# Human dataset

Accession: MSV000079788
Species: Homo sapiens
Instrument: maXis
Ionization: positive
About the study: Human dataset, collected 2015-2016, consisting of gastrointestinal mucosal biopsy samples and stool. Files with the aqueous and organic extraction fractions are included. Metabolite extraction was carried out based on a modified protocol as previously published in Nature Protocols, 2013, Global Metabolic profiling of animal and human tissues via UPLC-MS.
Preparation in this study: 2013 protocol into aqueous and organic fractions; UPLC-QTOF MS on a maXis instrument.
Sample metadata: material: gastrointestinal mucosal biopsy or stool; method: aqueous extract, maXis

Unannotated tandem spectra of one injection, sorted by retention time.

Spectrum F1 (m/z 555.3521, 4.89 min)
433.248=13,
277.096=15,
232.129=19,
221.135=37,
218.108=13,
210.126=14,
196.087=16,
188.100=22,
177.111=81,
175.095=21,
166.089=20,
158.966=17,
144.077=35,
134.087=14,
133.086=100,
129.102=16,
110.069=19,
102.068=13

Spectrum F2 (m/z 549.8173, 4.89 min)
494.002=23,
432.082=23,
387.298=23,
331.178=38,
316.875=28,
222.136=28,
221.140=29,
201.121=30,
188.100=24,
177.111=34,
166.090=23,
159.088=27,
155.100=58,
144.075=56,
133.084=100,
124.080=25,
122.062=26,
102.074=48

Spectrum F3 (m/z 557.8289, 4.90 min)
464.251=44,
331.169=43,
268.308=35,
228.136=35,
227.177=45,
215.138=43,
209.099=43,
203.115=36,
201.123=49,
177.112=69,
145.972=34,
144.077=41,
133.084=100,
132.128=33,
129.102=44,
124.078=66,
120.081=78,
110.070=61

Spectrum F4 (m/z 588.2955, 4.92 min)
559.009=26,
553.269=34,
445.065=23,
366.167=22,
355.116=22,
261.089=24,
256.088=28,
235.138=21,
226.158=34,
221.135=25,
209.103=23,
203.066=35,
183.148=31,
166.088=28,
129.103=46,
120.079=100,
110.069=34,
103.052=23

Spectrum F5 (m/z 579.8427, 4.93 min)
523.273=7,
347.174=8,
265.162=7,
240.110=6,
221.138=20,
210.116=14,
188.103=26,
178.114=8,
177.111=70,
175.095=9,
166.090=26,
155.098=7,
144.076=49,
134.090=8,
133.086=100,
131.069=11,
111.076=6,
102.068=12

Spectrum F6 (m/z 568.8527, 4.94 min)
551.297=8,
435.219=8,
221.136=8,
199.126=12,
199.093=7,
188.102=18,
178.115=14,
177.111=69,
175.092=11,
166.090=27,
155.099=19,
146.092=9,
144.075=26,
134.089=12,
133.086=100,
131.071=9,
124.079=17,
102.067=26

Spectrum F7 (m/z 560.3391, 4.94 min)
499.258=4,
428.964=4,
383.205=4,
340.658=4,
301.935=4,
243.150=4,
221.137=6,
203.996=5,
186.124=6,
177.113=32,
175.099=7,
155.098=22,
146.093=29,
134.090=11,
133.085=100,
131.070=6,
124.079=29,
102.068=24

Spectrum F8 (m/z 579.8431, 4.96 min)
503.959=10,
481.256=13,
435.188=13,
391.191=13,
375.197=12,
359.155=10,
259.093=10,
221.141=16,
217.078=13,
213.086=10,
197.123=13,
188.101=11,
177.110=57,
155.096=10,
144.077=31,
133.085=100,
113.065=11,
102.065=18

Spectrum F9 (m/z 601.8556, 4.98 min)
567.292=9,
265.163=11,
254.141=10,
221.137=33,
210.115=11,
188.103=40,
178.113=10,
177.111=84,
175.096=10,
166.089=46,
155.097=9,
146.093=15,
144.076=60,
134.088=12,
133.085=100,
131.069=12,
124.079=13,
102.067=13

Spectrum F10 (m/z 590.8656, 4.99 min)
393.210=5,
265.163=7,
221.137=20,
199.125=8,
188.097=7,
178.115=7,
177.112=69,
175.096=8,
168.107=10,
166.090=23,
155.099=14,
146.093=13,
144.077=22,
134.088=6,
133.085=100,
124.079=27,
117.091=7,
102.066=16

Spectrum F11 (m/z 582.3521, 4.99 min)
558.018=6,
470.844=5,
221.134=5,
199.126=7,
197.162=5,
177.113=40,
159.102=4,
155.098=20,
147.074=5,
146.093=27,
134.088=5,
133.085=100,
131.070=5,
124.080=21,
117.089=10,
111.071=6,
102.067=28,
89.058=5

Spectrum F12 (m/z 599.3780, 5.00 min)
481.267=7,
240.111=8,
221.138=14,
210.114=10,
199.126=8,
188.102=9,
177.111=72,
175.096=11,
166.089=26,
155.099=9,
146.091=9,
144.077=38,
134.089=6,
133.085=100,
131.069=6,
129.102=6,
124.081=6,
102.067=11

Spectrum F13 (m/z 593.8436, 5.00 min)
391.190=8,
349.183=8,
311.212=8,
303.145=9,
221.138=29,
210.115=9,
199.097=8,
188.104=14,
177.110=52,
175.094=27,
166.090=25,
155.097=26,
146.093=12,
144.076=57,
133.086=100,
131.071=10,
124.082=16,
102.069=19

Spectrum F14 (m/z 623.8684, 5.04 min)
622.029=100,
558.016=3,
541.006=2,
540.004=11,
477.989=4,
475.992=3,
455.986=3,
415.970=2,
413.976=2,
393.969=3,
351.957=1,
331.954=1,
177.112=2,
166.089=1,
144.076=2,
133.085=3

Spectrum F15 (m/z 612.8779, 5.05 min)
393.206=5,
353.215=4,
265.164=7,
221.138=12,
219.124=5,
188.102=8,
178.116=11,
177.111=61,
175.095=9,
166.088=13,
155.099=22,
146.094=8,
144.076=18,
134.088=7,
133.085=100,
131.070=5,
124.081=7,
102.068=20

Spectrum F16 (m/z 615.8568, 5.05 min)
611.326=9,
523.272=13,
331.171=11,
221.138=25,
188.103=9,
178.114=10,
177.113=65,
168.108=12,
166.089=33,
155.098=9,
146.093=17,
144.077=42,
134.090=12,
133.085=100,
124.080=17,
117.090=15,
102.067=19,
89.059=9

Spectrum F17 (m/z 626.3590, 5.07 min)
626.359=28,
624.047=34,
623.043=100,
622.042=7,
559.027=6,
542.021=11,
541.017=16,
479.999=5,
479.003=7,
477.010=4,
394.986=5,
331.959=5,
221.144=4,
177.116=7,
155.105=6,
133.088=18,
129.104=4,
120.081=5

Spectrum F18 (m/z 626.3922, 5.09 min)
624.045=36,
623.043=100,
622.040=6,
542.022=5,
541.019=23,
479.008=7,
393.978=5,
291.945=5,
199.129=8,
177.115=38,
175.097=6,
168.112=6,
155.102=18,
146.096=19,
133.088=86,
131.072=5,
124.082=20,
102.070=30

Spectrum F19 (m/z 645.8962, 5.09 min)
644.022=6,
551.312=6,
419.231=8,
265.167=7,
221.142=22,
210.118=21,
199.129=9,
188.106=24,
178.121=12,
177.116=70,
166.094=34,
155.101=15,
144.078=68,
134.092=12,
133.088=100,
131.075=10,
124.082=10,
102.068=14

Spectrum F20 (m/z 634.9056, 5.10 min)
265.168=7,
221.143=23,
209.108=5,
188.106=16,
178.119=10,
177.115=77,
175.097=7,
168.110=6,
166.092=17,
164.108=5,
155.103=9,
146.097=12,
144.081=28,
133.088=100,
131.072=10,
124.082=15,
113.064=6,
102.069=18

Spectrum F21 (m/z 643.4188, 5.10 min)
613.341=8,
602.031=14,
569.325=9,
287.150=8,
265.168=14,
221.142=28,
188.106=22,
177.115=89,
175.099=8,
166.092=41,
155.100=13,
146.097=9,
144.079=42,
134.094=7,
133.088=100,
129.106=9,
124.083=11,
102.069=29

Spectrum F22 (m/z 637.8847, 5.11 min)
435.227=9,
411.299=9,
265.180=11,
243.126=10,
221.141=15,
188.106=10,
178.117=13,
177.116=68,
175.096=9,
166.093=10,
155.106=16,
146.095=15,
144.080=68,
134.091=11,
133.088=100,
129.106=10,
124.083=15,
102.071=21

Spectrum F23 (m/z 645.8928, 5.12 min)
644.013=19,
357.193=9,
283.180=10,
265.167=10,
243.124=13,
240.141=11,
221.141=19,
210.123=11,
195.080=13,
177.116=50,
166.092=15,
155.098=13,
146.098=20,
144.079=44,
134.090=11,
133.088=100,
102.066=12,
97.066=9

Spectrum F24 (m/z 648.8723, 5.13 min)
648.869=10,
222.149=4,
221.142=19,
190.125=4,
178.120=8,
177.115=51,
175.098=8,
168.113=4,
155.100=21,
146.095=26,
134.091=9,
133.088=100,
129.106=4,
124.082=26,
117.090=5,
113.061=8,
111.073=6,
102.069=34

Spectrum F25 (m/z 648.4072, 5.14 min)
265.169=10,
221.144=14,
219.128=5,
199.122=5,
190.122=5,
177.116=43,
175.103=7,
168.111=5,
155.102=14,
146.097=15,
135.105=7,
134.093=6,
133.088=100,
131.075=3,
124.084=21,
120.082=4,
111.072=4,
102.070=36

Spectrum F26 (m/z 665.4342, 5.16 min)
623.045=11,
622.042=91,
479.260=9,
254.148=8,
221.143=32,
210.119=12,
199.127=10,
189.105=8,
188.107=15,
177.115=75,
175.096=9,
166.094=49,
155.102=14,
144.079=35,
134.092=12,
133.089=100,
117.094=11,
102.068=8

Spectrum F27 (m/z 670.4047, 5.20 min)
623.024=15,
622.030=35,
390.179=10,
221.138=13,
178.115=15,
177.111=60,
175.095=14,
168.103=13,
155.099=27,
147.094=10,
146.093=29,
134.091=9,
133.086=100,
124.079=41,
120.080=11,
113.057=13,
111.071=10,
102.066=62

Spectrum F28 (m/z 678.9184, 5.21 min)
622.021=10,
221.142=15,
199.122=12,
199.094=7,
188.099=9,
179.117=7,
177.112=46,
175.096=7,
168.105=11,
166.088=16,
155.097=15,
146.091=21,
144.077=8,
133.085=100,
131.070=9,
129.103=6,
124.080=27,
102.064=12

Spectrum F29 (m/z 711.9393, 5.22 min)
657.385=8,
265.170=13,
232.135=14,
221.143=26,
210.121=18,
188.107=34,
178.120=10,
177.116=82,
175.098=9,
166.093=59,
155.100=8,
144.080=62,
134.091=8,
133.089=100,
129.106=9,
124.083=10,
110.074=9,
102.070=13

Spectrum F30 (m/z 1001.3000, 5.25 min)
979.562=8,
979.471=7,
979.380=9,
979.289=9,
740.429=8,
618.345=7,
612.328=7,
325.203=7,
297.207=10,
245.144=22,
230.126=8,
227.114=9,
218.150=11,
217.148=100,
212.113=12,
172.124=30,
136.082=12,
129.109=34

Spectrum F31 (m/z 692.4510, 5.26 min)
353.196=26,
325.202=33,
297.203=30,
270.157=45,
226.128=26,
217.149=50,
215.151=32,
212.112=29,
193.108=38,
186.135=38,
183.122=29,
172.124=25,
155.092=30,
136.082=100,
129.108=74,
124.085=28,
120.086=79,
110.074=31

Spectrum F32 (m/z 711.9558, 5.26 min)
661.436=21,
373.205=25,
300.134=22,
260.118=70,
251.161=19,
244.104=18,
215.150=27,
203.074=18,
187.152=77,
186.132=25,
177.122=21,
149.081=32,
136.082=41,
133.091=51,
129.108=100,
110.076=33,
104.057=33,
102.060=18

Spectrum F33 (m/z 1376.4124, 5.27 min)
741.430=12,
740.431=27,
618.340=11,
612.323=18,
541.288=12,
325.202=18,
324.168=10,
297.207=15,
270.155=10,
245.142=35,
230.124=21,
218.149=12,
217.147=100,
212.115=14,
172.124=20,
169.104=9,
155.087=10,
129.108=38

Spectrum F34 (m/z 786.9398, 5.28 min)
325.198=13,
297.202=13,
245.140=16,
230.122=15,
227.111=19,
226.126=19,
223.115=21,
218.147=14,
217.145=100,
215.146=13,
212.110=24,
172.121=47,
169.103=11,
166.092=26,
155.087=12,
136.080=58,
129.107=69,
120.085=28

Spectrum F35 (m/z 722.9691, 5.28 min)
221.145=18,
210.121=6,
199.132=11,
188.111=6,
178.121=10,
177.118=68,
175.102=9,
166.094=14,
155.103=17,
146.099=11,
144.082=31,
136.080=5,
134.094=10,
133.090=100,
129.106=9,
124.085=12,
117.093=4,
102.071=10

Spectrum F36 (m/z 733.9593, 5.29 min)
245.139=21,
244.137=19,
230.122=22,
227.109=26,
226.125=29,
223.115=26,
217.144=98,
215.145=23,
212.110=39,
177.115=18,
172.121=61,
169.102=21,
166.092=53,
155.087=24,
136.080=87,
133.090=25,
129.106=100,
120.085=55

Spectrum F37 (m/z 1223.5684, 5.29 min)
740.418=14,
618.336=5,
612.319=11,
541.275=7,
523.267=6,
325.197=7,
297.201=12,
270.154=6,
245.140=26,
230.121=10,
223.115=10,
218.148=15,
217.144=100,
215.145=6,
212.109=15,
172.121=24,
136.080=7,
129.106=29

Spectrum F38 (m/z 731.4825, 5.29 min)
297.203=20,
244.137=19,
230.120=20,
227.110=31,
226.126=40,
223.115=30,
217.144=89,
215.147=24,
212.110=33,
199.114=21,
177.116=28,
172.120=46,
169.103=21,
166.092=48,
136.080=100,
133.091=28,
129.106=100,
120.084=75

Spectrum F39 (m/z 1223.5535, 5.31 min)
741.406=8,
740.409=13,
612.308=11,
468.258=8,
270.150=8,
246.141=11,
245.136=30,
230.118=10,
226.124=8,
223.112=8,
218.145=14,
217.141=100,
212.107=18,
172.119=21,
166.091=8,
136.077=11,
129.105=25,
104.055=9

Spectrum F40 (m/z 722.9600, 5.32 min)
552.290=28,
363.156=30,
294.185=26,
258.116=41,
256.129=31,
223.156=27,
221.149=27,
205.142=31,
199.127=41,
187.145=27,
173.096=58,
169.100=34,
167.091=28,
166.090=69,
136.079=100,
129.104=99,
120.084=40,
110.073=37

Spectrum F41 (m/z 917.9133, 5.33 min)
740.407=10,
618.328=9,
325.192=10,
297.197=14,
245.135=22,
244.134=9,
230.117=12,
227.107=14,
226.123=11,
223.112=11,
218.144=14,
217.141=100,
212.107=17,
172.118=37,
169.100=11,
166.089=14,
136.078=26,
129.105=58

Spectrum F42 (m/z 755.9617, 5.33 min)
613.346=11,
265.170=11,
226.119=10,
221.140=38,
219.132=11,
210.120=10,
188.108=24,
177.115=94,
175.098=16,
166.092=64,
144.079=73,
136.079=36,
134.093=16,
133.088=100,
129.104=13,
124.081=15,
122.068=13,
120.085=15

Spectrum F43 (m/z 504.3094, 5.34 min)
481.268=14,
375.204=11,
277.098=16,
240.117=9,
221.138=10,
218.104=11,
199.098=11,
196.090=10,
177.115=53,
174.077=14,
155.101=12,
146.096=17,
144.078=20,
137.064=14,
133.087=100,
124.083=16,
115.078=9,
102.070=24

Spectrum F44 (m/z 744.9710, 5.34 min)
339.173=15,
305.103=13,
292.083=23,
256.133=15,
238.124=18,
237.136=13,
235.124=15,
235.061=17,
230.117=14,
226.122=14,
216.100=19,
166.089=46,
136.078=100,
133.088=15,
129.104=44,
120.083=80,
110.073=24,
104.054=20

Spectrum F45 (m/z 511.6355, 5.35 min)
481.270=17,
437.246=8,
349.184=7,
221.142=12,
199.098=7,
178.115=6,
177.116=79,
175.101=9,
166.093=8,
155.102=20,
146.096=44,
144.079=34,
134.095=7,
133.088=100,
131.071=10,
124.083=46,
111.074=8,
102.069=37

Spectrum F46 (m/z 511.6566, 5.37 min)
481.268=11,
479.252=10,
437.241=11,
393.214=12,
349.185=15,
287.151=10,
221.142=12,
177.114=75,
168.110=10,
155.102=18,
146.096=26,
144.079=30,
133.088=100,
124.083=25,
120.078=9,
111.073=9,
102.070=49,
89.061=11

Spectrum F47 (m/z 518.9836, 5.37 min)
481.272=9,
393.211=15,
277.099=8,
221.141=17,
218.099=10,
196.083=9,
188.105=8,
177.114=47,
174.075=11,
166.092=9,
155.103=18,
146.096=20,
144.079=20,
134.091=12,
133.087=100,
124.081=24,
117.092=14,
102.069=21

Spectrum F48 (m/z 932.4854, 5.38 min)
536.171=27,
485.240=31,
465.134=93,
431.145=38,
408.112=31,
329.153=25,
305.102=56,
292.081=51,
256.131=25,
230.115=28,
216.100=27,
185.094=29,
166.088=48,
136.077=100,
129.104=81,
120.082=69,
110.072=36,
104.054=45

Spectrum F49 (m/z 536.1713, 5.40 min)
481.267=13,
393.214=11,
221.139=19,
210.118=14,
196.084=14,
188.104=28,
177.114=95,
174.074=15,
166.092=31,
152.059=25,
144.078=47,
139.053=11,
138.034=17,
134.092=10,
133.087=100,
131.067=13,
124.082=16,
102.068=28

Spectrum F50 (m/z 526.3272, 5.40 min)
481.265=8,
437.238=10,
419.225=6,
393.214=13,
349.191=6,
331.175=5,
221.141=10,
177.113=57,
175.102=6,
166.092=7,
155.100=11,
146.095=14,
144.078=16,
134.090=7,
133.087=100,
131.069=5,
124.082=31,
102.068=32

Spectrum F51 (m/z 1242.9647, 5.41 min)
537.167=11,
536.166=46,
485.234=25,
467.224=15,
467.126=16,
466.131=21,
465.130=100,
431.142=31,
408.108=27,
357.177=15,
339.166=13,
305.099=31,
292.078=26,
256.129=14,
238.119=12,
136.075=11,
129.102=14,
104.052=21

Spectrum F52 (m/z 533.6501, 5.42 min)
221.136=5,
199.124=4,
178.115=5,
177.112=37,
175.096=4,
168.106=3,
166.088=3,
159.101=5,
155.098=23,
152.061=4,
146.093=20,
144.077=3,
134.088=4,
133.085=100,
131.070=4,
124.081=20,
111.072=8,
102.067=32

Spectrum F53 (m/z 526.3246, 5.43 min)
518.259=10,
419.222=9,
358.673=11,
350.406=10,
337.197=9,
305.156=12,
253.173=10,
200.126=9,
199.129=11,
199.067=20,
177.111=55,
166.089=11,
146.094=16,
144.076=11,
133.085=100,
124.081=20,
117.088=11,
113.058=10

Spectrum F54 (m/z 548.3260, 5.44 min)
393.209=7,
331.170=7,
221.139=13,
196.086=7,
188.102=14,
178.116=7,
177.111=67,
175.096=13,
174.071=12,
166.089=33,
155.099=12,
152.059=11,
146.093=15,
144.076=51,
137.063=8,
133.086=100,
124.081=16,
102.067=24

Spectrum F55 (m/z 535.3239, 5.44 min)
410.050=3,
221.139=4,
219.118=3,
178.114=8,
177.112=38,
175.091=4,
159.101=7,
155.099=18,
147.099=3,
146.092=13,
134.090=7,
133.085=100,
131.069=4,
124.080=40,
113.060=5,
111.073=7,
102.068=36,
89.058=4

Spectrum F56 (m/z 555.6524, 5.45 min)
525.286=8,
437.236=11,
265.162=8,
221.137=19,
210.115=10,
199.125=9,
188.103=13,
178.116=10,
177.111=64,
166.089=21,
155.099=16,
146.094=9,
144.076=41,
134.089=8,
133.086=100,
131.069=8,
124.081=21,
102.068=31

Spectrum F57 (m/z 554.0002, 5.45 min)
481.265=8,
437.240=6,
393.207=16,
331.172=6,
221.137=18,
188.102=6,
178.114=6,
177.112=67,
175.094=14,
166.090=10,
155.099=25,
146.094=36,
144.076=28,
134.088=12,
133.086=100,
131.069=8,
124.081=34,
102.067=38

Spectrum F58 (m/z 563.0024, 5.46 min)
481.259=8,
243.118=7,
221.137=22,
210.117=12,
196.085=7,
188.103=19,
178.115=8,
177.112=80,
166.090=45,
155.099=14,
152.060=9,
146.093=15,
144.076=47,
134.088=7,
133.086=100,
131.067=8,
124.079=15,
102.067=27

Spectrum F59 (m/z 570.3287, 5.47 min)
437.235=13,
375.195=11,
331.172=9,
265.164=9,
243.119=8,
232.127=14,
221.136=26,
210.115=25,
188.102=42,
177.112=82,
166.090=58,
146.094=10,
144.076=74,
138.032=9,
133.086=100,
131.067=8,
124.079=14

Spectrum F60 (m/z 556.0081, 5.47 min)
525.289=11,
481.257=9,
437.233=7,
393.211=7,
349.181=7,
221.136=16,
188.103=8,
178.113=8,
177.112=59,
175.096=12,
166.090=20,
155.099=17,
146.094=19,
144.076=14,
134.089=7,
133.086=100,
124.080=24,
102.067=47

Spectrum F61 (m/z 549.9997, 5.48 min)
265.165=7,
239.149=5,
221.135=7,
178.115=6,
177.112=42,
168.105=5,
155.098=28,
146.093=27,
134.090=11,
133.085=100,
131.070=5,
124.080=32,
117.090=7,
115.075=6,
113.061=4,
111.073=11,
102.067=49,
89.058=4

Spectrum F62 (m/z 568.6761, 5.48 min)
481.265=9,
437.234=9,
265.166=10,
232.129=9,
221.138=24,
210.114=11,
199.094=10,
188.103=23,
178.114=9,
177.111=76,
166.090=38,
155.098=16,
146.092=23,
144.077=52,
134.088=11,
133.086=100,
124.080=22,
102.067=25

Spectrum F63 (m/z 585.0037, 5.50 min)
569.312=8,
481.257=7,
375.199=8,
265.162=9,
262.124=8,
254.141=8,
232.131=14,
221.138=27,
210.115=19,
188.103=29,
177.112=69,
168.107=9,
166.089=50,
155.097=10,
144.077=61,
133.085=100,
124.082=10,
102.067=11

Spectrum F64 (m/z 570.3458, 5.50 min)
525.291=6,
419.227=6,
393.207=7,
349.179=5,
265.165=6,
221.138=9,
210.113=5,
188.101=6,
177.112=56,
168.106=10,
166.089=11,
155.099=15,
146.093=24,
144.077=22,
133.086=100,
124.080=33,
117.091=5,
102.068=34

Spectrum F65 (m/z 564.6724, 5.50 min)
221.138=4,
199.127=3,
190.122=4,
188.098=3,
178.113=5,
177.112=30,
175.097=5,
159.099=5,
155.098=15,
146.093=13,
144.074=3,
134.089=5,
133.086=100,
131.069=4,
124.080=21,
113.058=3,
111.073=11,
102.067=48

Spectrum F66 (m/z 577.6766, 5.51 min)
525.286=13,
481.262=8,
283.171=9,
232.128=9,
221.137=23,
210.113=10,
199.097=9,
196.085=11,
188.103=8,
178.117=8,
177.111=71,
166.090=22,
155.099=11,
146.092=14,
144.076=45,
133.086=100,
124.081=21,
102.067=27

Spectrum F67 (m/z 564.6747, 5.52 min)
367.891=5,
177.111=44,
175.094=6,
159.101=7,
155.100=14,
152.055=8,
146.091=22,
134.089=5,
133.127=5,
133.085=100,
124.080=28,
117.087=6,
115.079=5,
113.058=6,
111.069=7,
102.067=58,
101.876=5,
72.881=5

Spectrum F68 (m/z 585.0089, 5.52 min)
481.260=9,
437.236=8,
393.208=6,
232.131=6,
221.138=18,
188.103=6,
177.112=54,
175.096=7,
168.106=10,
166.089=18,
155.098=19,
146.093=20,
144.077=31,
134.087=11,
133.085=100,
131.071=6,
124.080=29,
102.066=27

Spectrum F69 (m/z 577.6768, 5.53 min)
221.139=8,
199.125=5,
178.115=7,
177.112=47,
175.096=9,
168.106=5,
166.089=8,
155.098=17,
146.093=20,
142.086=4,
134.090=6,
133.086=100,
131.070=8,
124.080=31,
117.091=5,
113.058=4,
111.072=7,
102.067=50

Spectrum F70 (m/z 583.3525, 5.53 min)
525.291=6,
437.238=6,
349.182=5,
331.167=5,
221.137=13,
199.124=8,
178.115=4,
177.112=55,
168.105=9,
166.088=6,
155.098=24,
146.093=12,
144.075=15,
134.090=8,
133.086=100,
131.071=7,
124.079=33,
102.067=44

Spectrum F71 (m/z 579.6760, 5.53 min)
265.163=4,
221.138=7,
199.125=7,
178.114=5,
177.111=33,
175.096=6,
155.099=12,
146.092=21,
144.076=5,
134.088=12,
133.085=100,
131.069=4,
124.079=37,
117.090=7,
115.075=4,
113.057=3,
111.072=5,
102.066=41

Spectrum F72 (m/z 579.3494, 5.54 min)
254.989=5,
239.157=6,
221.138=8,
199.119=6,
177.112=39,
168.106=9,
159.099=6,
155.097=22,
146.092=11,
136.061=5,
133.107=6,
133.085=100,
129.105=5,
124.080=28,
117.092=8,
113.059=9,
111.072=8,
102.066=66

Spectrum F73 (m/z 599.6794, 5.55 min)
525.284=8,
481.257=10,
393.207=8,
221.138=19,
199.092=10,
190.118=8,
188.104=11,
178.115=8,
177.111=100,
175.095=10,
168.107=12,
166.090=27,
155.099=28,
146.093=21,
144.076=65,
133.085=97,
124.081=21,
102.067=23

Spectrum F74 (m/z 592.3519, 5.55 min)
265.167=7,
221.137=9,
199.122=8,
188.102=10,
178.118=5,
177.112=65,
175.096=12,
174.075=5,
168.106=9,
166.089=6,
155.099=25,
146.091=28,
144.076=15,
133.085=100,
131.069=6,
124.080=37,
117.090=5,
102.068=52
